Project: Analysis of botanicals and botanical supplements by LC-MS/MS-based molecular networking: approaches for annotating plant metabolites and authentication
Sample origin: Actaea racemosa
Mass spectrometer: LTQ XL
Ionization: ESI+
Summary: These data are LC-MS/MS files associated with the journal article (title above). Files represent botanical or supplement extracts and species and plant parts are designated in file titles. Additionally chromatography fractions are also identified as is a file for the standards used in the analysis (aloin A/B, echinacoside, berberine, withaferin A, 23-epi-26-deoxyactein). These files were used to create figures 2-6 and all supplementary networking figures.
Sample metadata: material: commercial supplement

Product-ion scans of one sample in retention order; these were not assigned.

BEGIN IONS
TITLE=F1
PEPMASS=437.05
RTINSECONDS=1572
221.97 5
226.26 5
240.20 9
254.32 5
280.17 6
296.26 6
301.26 37
306.10 7
309.20 5
310.37 5
319.31 6
320.31 5
322.31 9
323.32 7
348.45 7
349.23 7
362.41 11
364.48 12
366.36 7
369.21 100
376.49 7
377.47 16
378.25 5
379.37 15
380.48 6
390.45 8
392.46 6
400.38 8
404.42 15
405.38 40
406.57 7
408.35 18
418.42 93
419.39 20
428.17 8
437.36 69
END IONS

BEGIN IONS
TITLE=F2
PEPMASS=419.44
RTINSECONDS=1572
283.15 5
293.12 25
307.28 6
331.55 17
334.33 4
351.17 48
356.33 8
357.31 4
359.17 8
361.34 11
362.35 4
375.29 11
387.40 100
400.27 5
401.38 37
419.38 13
END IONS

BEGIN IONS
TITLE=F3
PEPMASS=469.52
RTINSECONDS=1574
171.00 5
181.11 7
329.25 100
339.26 4
343.13 6
379.28 4
397.19 6
401.05 5
411.48 4
436.26 11
437.41 26
450.90 10
451.54 30
459.51 5
END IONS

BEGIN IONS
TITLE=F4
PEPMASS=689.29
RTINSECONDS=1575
329.21 5
341.08 5
342.03 7
343.04 26
344.12 8
345.11 15
357.11 9
358.17 7
361.17 4
429.14 7
430.25 10
431.11 26
432.11 29
433.12 32
434.14 6
435.46 11
436.50 7
514.16 4
595.97 4
621.03 7
626.58 11
627.69 16
628.51 96
629.49 11
656.59 8
657.56 8
670.45 30
671.46 10
689.32 100
END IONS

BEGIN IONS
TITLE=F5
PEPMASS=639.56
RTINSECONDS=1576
243.18 2
259.18 1
271.26 3
283.24 6
284.29 2
287.30 4
311.43 9
315.26 2
331.26 3
347.39 3
354.53 1
375.26 11
376.24 2
387.39 4
391.31 4
405.17 2
419.27 3
513.40 15
514.37 4
553.43 30
554.41 9
567.51 2
607.50 4
621.44 1
639.59 100
END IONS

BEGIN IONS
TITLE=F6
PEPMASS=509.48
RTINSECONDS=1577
243.10 7
259.34 7
265.07 6
286.65 8
293.25 6
309.15 6
327.19 6
341.16 47
351.16 13
381.38 18
382.25 41
383.32 12
393.36 71
394.43 22
397.42 18
419.39 7
420.96 6
421.67 7
422.37 10
423.31 7
434.44 7
435.44 8
441.23 14
450.56 13
451.43 8
463.27 6
464.36 8
465.31 7
476.56 13
477.43 30
480.32 6
490.39 20
491.62 33
492.30 11
493.42 22
509.39 100
END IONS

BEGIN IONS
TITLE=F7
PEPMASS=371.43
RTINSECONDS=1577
245.11 5
268.34 95
310.35 4
313.23 4
339.20 18
353.37 5
354.62 5
355.26 35
371.24 100
END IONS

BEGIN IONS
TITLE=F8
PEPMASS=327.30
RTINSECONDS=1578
98.92 12
171.01 11
178.29 20
183.00 16
185.02 11
186.18 93
197.08 12
201.02 17
220.95 15
226.15 34
230.15 20
250.98 10
253.32 12
254.31 19
255.13 18
258.78 14
259.41 53
265.22 14
267.11 17
268.13 27
269.01 34
271.33 10
280.27 10
281.23 38
283.28 13
284.30 19
285.40 14
291.30 35
294.21 22
295.25 87
298.94 33
299.82 77
308.33 15
309.25 83
318.35 14
327.22 100
END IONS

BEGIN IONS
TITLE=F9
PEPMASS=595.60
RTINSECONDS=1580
199.05 5
243.10 7
257.24 3
271.20 6
287.24 5
331.12 18
347.28 6
375.35 5
469.35 25
470.42 6
509.37 70
510.45 24
523.37 8
537.49 3
595.51 100
END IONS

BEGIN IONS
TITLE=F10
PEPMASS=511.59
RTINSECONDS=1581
394.36 4
395.38 10
436.47 10
443.16 8
453.54 5
478.73 5
479.46 28
492.65 4
493.46 100
494.40 27
495.48 5
511.51 17
END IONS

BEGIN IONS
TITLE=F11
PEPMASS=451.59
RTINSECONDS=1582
239.15 4
247.22 6
255.23 7
267.14 5
283.27 5
307.24 7
309.25 11
311.33 4
325.34 4
333.30 5
335.35 15
337.34 12
349.27 12
353.39 5
361.42 9
363.34 17
377.35 10
379.32 21
381.28 20
387.34 5
391.33 4
393.44 10
405.49 25
407.24 9
415.49 21
419.27 8
423.44 21
433.42 100
451.44 9
END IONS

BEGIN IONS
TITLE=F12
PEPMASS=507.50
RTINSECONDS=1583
155.11 5
171.06 9
183.00 6
243.04 31
259.15 9
287.19 7
334.44 4
381.24 98
382.24 21
421.35 88
422.46 18
435.29 5
439.00 10
447.27 6
449.42 6
475.46 7
489.31 7
507.45 100
END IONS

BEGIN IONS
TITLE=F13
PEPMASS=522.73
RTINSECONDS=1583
268.38 4
270.34 89
271.41 16
298.39 80
299.41 22
349.20 4
454.90 4
461.23 5
490.72 6
504.60 7
505.36 6
506.03 7
512.66 5
522.71 100
END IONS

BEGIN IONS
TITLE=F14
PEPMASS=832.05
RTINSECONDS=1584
250.95 9
267.11 23
281.08 34
341.09 11
355.11 100
415.16 7
429.18 11
503.01 10
END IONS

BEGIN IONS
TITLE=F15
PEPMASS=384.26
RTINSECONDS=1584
272.04 100
351.25 20
352.28 6
END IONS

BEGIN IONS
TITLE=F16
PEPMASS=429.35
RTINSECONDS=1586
301.19 15
317.17 5
341.06 100
358.68 15
END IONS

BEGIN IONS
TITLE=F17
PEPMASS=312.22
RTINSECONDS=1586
146.85 14
153.77 16
176.15 36
176.86 11
183.16 12
186.50 77
188.23 51
201.03 39
202.27 32
205.08 17
207.98 36
209.25 18
223.01 45
224.19 53
225.19 22
227.20 16
228.05 16
237.27 24
241.98 18
243.77 48
244.74 28
251.18 32
254.18 29
255.41 11
256.52 44
269.15 14
277.57 17
279.16 100
280.15 66
282.81 59
293.21 85
294.52 57
296.38 14
298.11 31
305.08 15
312.44 83
END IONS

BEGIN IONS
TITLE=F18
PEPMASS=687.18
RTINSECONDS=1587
250.95 4
267.07 4
325.11 6
326.14 4
327.05 7
341.16 42
342.18 31
343.11 50
344.07 9
355.10 13
356.20 11
357.15 17
358.88 5
360.77 6
429.10 44
430.10 44
431.11 100
432.10 21
END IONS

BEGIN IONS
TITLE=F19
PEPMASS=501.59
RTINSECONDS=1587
188.85 6
206.06 29
213.17 14
232.37 7
247.29 11
256.57 6
296.56 16
305.32 8
311.47 8
315.48 12
329.33 100
337.40 6
343.38 21
345.25 14
361.16 20
363.39 20
382.52 6
383.47 6
385.20 11
387.49 9
399.29 17
411.22 5
413.39 15
427.40 43
433.15 35
440.41 17
441.29 53
443.42 26
457.29 11
458.32 19
469.37 86
470.77 9
483.34 43
484.52 23
485.41 6
501.67 16
END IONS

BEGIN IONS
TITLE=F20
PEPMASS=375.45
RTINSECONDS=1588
161.26 4
171.18 5
248.08 8
249.04 47
250.23 10
257.16 5
266.46 4
271.16 10
284.29 8
294.55 4
301.61 4
303.06 5
306.73 8
315.36 9
317.34 8
331.21 13
343.28 100
356.51 9
357.37 14
365.85 6
375.38 29
END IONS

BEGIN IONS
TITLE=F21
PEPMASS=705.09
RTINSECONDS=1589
310.98 35
314.87 27
319.16 13
365.45 30
375.56 40
409.33 21
449.48 16
455.36 14
459.18 23
462.34 25
466.53 13
479.40 14
516.41 28
519.55 20
541.31 16
542.27 52
543.11 21
545.68 23
555.44 18
565.52 16
569.00 13
587.24 33
600.38 24
610.92 16
636.52 31
637.29 13
645.39 100
649.18 15
673.49 26
674.35 27
675.40 24
676.70 34
686.47 52
687.44 23
688.08 16
696.56 23
END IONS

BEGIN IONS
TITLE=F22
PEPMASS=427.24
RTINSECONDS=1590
170.89 6
189.01 6
301.11 100
315.16 10
329.27 23
343.36 4
394.34 20
395.34 15
409.42 4
427.44 4
END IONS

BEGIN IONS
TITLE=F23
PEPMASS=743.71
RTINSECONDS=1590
311.17 4
355.32 5
401.22 7
408.29 5
427.38 4
501.28 9
543.33 4
606.98 14
643.55 4
674.95 10
675.65 4
678.70 6
683.69 100
684.79 37
685.76 37
697.39 4
707.00 5
711.57 19
716.62 6
724.83 14
725.65 86
728.89 4
743.46 20
END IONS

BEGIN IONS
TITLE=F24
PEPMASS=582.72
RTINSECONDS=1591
279.74 20
283.38 22
314.22 12
331.26 14
336.97 14
361.94 36
371.67 19
389.31 20
395.51 15
401.69 18
407.31 14
436.53 38
437.40 12
446.78 93
447.49 33
450.17 11
463.39 27
496.40 18
499.15 12
508.39 17
510.02 13
514.77 56
522.68 17
525.41 45
533.49 13
537.48 11
547.38 18
550.29 27
551.55 89
552.75 20
564.59 76
565.45 100
566.96 31
573.24 26
574.07 13
582.46 94
END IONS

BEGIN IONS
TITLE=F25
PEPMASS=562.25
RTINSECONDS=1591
179.07 11
208.96 3
281.35 9
309.01 5
345.48 8
359.29 5
374.51 10
375.31 7
379.37 4
393.20 16
423.81 8
442.42 4
461.53 11
471.35 4
473.44 6
493.41 9
494.71 5
495.31 4
499.22 11
501.66 10
503.50 18
504.56 11
505.72 7
528.47 18
529.44 68
530.66 3
533.66 5
543.55 16
544.39 19
545.43 4
546.70 17
553.40 8
562.55 100
END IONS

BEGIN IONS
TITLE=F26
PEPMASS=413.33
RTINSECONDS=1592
170.93 5
188.99 14
242.06 7
260.23 5
301.09 100
302.23 11
329.28 44
344.82 4
345.54 7
356.40 4
380.74 14
381.45 32
394.66 8
395.36 7
END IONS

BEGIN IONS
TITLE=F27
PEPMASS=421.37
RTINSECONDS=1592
125.99 6
318.32 100
352.90 15
363.35 95
389.44 5
421.37 5
END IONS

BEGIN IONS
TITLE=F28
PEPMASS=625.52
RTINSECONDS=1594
193.16 5
283.40 5
295.06 6
319.14 5
367.35 10
380.19 4
407.36 6
421.34 12
433.41 11
463.34 5
469.50 6
475.49 100
479.35 7
493.37 29
494.62 10
511.56 7
515.25 5
527.40 73
528.44 13
535.63 11
536.38 13
555.66 5
565.13 5
565.85 9
592.38 8
593.52 15
595.36 25
597.08 8
602.70 6
607.30 13
609.99 5
625.63 24
END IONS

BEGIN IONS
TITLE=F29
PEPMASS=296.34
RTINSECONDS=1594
90.89 6
93.07 12
95.02 100
96.95 36
98.97 9
109.03 65
110.96 23
122.92 39
137.03 14
139.05 5
151.11 16
153.07 7
164.88 29
178.25 6
179.04 7
184.44 4
195.18 5
196.15 4
207.04 5
208.15 11
221.08 8
228.01 18
239.09 35
243.21 4
250.32 6
252.17 4
260.20 10
264.24 13
265.16 10
266.84 51
268.43 6
279.37 5
281.31 7
282.98 12
296.31 88
END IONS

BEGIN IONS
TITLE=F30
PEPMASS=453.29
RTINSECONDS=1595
169.02 8
231.34 4
283.25 5
285.29 4
317.16 6
365.26 6
369.34 5
378.89 8
381.44 5
382.95 5
385.20 7
389.48 7
391.44 4
399.54 4
407.42 12
410.35 8
417.30 16
420.56 10
421.51 7
425.45 6
431.15 14
435.26 100
END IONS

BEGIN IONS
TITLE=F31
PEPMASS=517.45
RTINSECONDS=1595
271.29 1
329.15 1
330.31 2
341.32 3
349.45 1
355.69 2
359.34 1
373.51 1
381.08 4
384.73 3
397.76 1
399.36 2
411.14 1
413.31 6
414.33 2
415.39 1
427.54 3
428.30 1
429.46 3
442.37 1
443.43 2
448.95 7
455.40 1
456.64 2
457.49 3
459.45 5
471.39 3
472.31 1
483.44 1
485.19 5
487.31 1
493.79 1
498.32 1
499.42 14
500.38 1
517.59 100
END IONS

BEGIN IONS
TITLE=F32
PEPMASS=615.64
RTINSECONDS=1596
176.98 8
179.04 74
179.93 11
192.94 6
195.02 10
263.08 8
279.20 17
307.36 5
363.23 57
364.32 14
452.65 4
493.42 4
531.46 100
532.60 44
547.06 4
571.38 8
577.72 5
583.52 11
584.56 6
586.24 5
597.53 8
598.51 10
615.63 9
END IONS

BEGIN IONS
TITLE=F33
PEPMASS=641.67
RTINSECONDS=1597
208.94 8
283.37 65
284.25 19
286.84 10
295.42 14
335.51 17
387.44 18
388.43 41
389.37 13
404.99 16
405.83 27
409.28 11
437.34 22
438.60 7
461.39 12
469.42 7
491.58 54
492.43 9
505.01 19
509.39 100
510.55 42
511.61 8
516.52 7
525.22 61
553.50 10
555.52 10
573.15 48
594.72 9
595.43 12
598.26 10
605.41 8
609.40 55
611.38 13
622.52 10
623.65 19
632.17 14
END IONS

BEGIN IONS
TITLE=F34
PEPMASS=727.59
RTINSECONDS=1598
667.51 100
668.52 19
669.72 4
709.53 22
718.89 5
END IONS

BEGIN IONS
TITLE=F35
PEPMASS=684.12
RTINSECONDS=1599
325.02 11
341.00 67
355.16 20
358.41 4
429.12 100
END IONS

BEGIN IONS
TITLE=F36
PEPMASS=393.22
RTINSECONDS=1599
165.06 4
178.92 4
192.86 6
207.87 4
227.13 3
237.09 4
243.02 3
249.23 10
257.06 7
262.49 4
263.16 11
290.28 72
290.99 5
303.25 8
304.36 17
309.19 5
313.97 3
319.39 6
321.32 7
325.36 7
331.35 10
332.54 8
333.21 7
334.36 13
335.40 56
347.19 3
349.49 9
357.27 5
359.28 4
360.43 47
361.40 45
374.27 10
375.19 20
376.38 4
393.31 100
END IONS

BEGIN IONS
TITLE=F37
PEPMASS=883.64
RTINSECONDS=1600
318.59 10
439.96 8
629.76 7
668.19 8
679.12 11
683.82 16
699.72 8
741.74 8
746.72 8
754.17 14
757.71 11
767.20 14
767.94 8
770.01 22
783.86 10
794.88 13
796.03 40
797.96 15
799.72 10
806.14 10
809.83 31
822.08 10
823.25 22
823.89 100
824.84 43
825.98 83
836.70 12
837.83 37
840.05 18
852.08 27
853.02 20
860.83 13
864.91 45
865.89 90
871.67 16
883.84 26
END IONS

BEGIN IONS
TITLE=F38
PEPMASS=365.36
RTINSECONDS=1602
125.83 5
185.01 45
193.00 6
203.07 100
262.25 40
263.22 6
264.89 5
277.21 5
297.16 8
305.10 20
307.32 36
320.59 6
321.48 5
329.33 4
333.40 22
347.23 18
END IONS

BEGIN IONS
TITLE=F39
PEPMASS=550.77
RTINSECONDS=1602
296.42 6
298.39 100
299.40 23
491.50 9
519.40 4
550.75 78
END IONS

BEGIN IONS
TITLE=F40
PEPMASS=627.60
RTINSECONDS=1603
206.87 7
221.10 4
222.15 6
222.89 9
255.35 6
267.21 6
294.97 10
296.03 6
300.21 12
313.37 5
351.80 7
356.61 4
371.21 6
383.52 8
435.45 14
476.56 14
477.72 12
490.82 22
495.87 5
527.74 10
528.41 17
529.52 9
536.53 7
544.48 10
545.41 11
550.71 12
551.56 6
558.91 19
569.40 7
589.01 11
595.35 39
596.52 8
601.66 6
609.67 18
611.21 6
627.44 100
END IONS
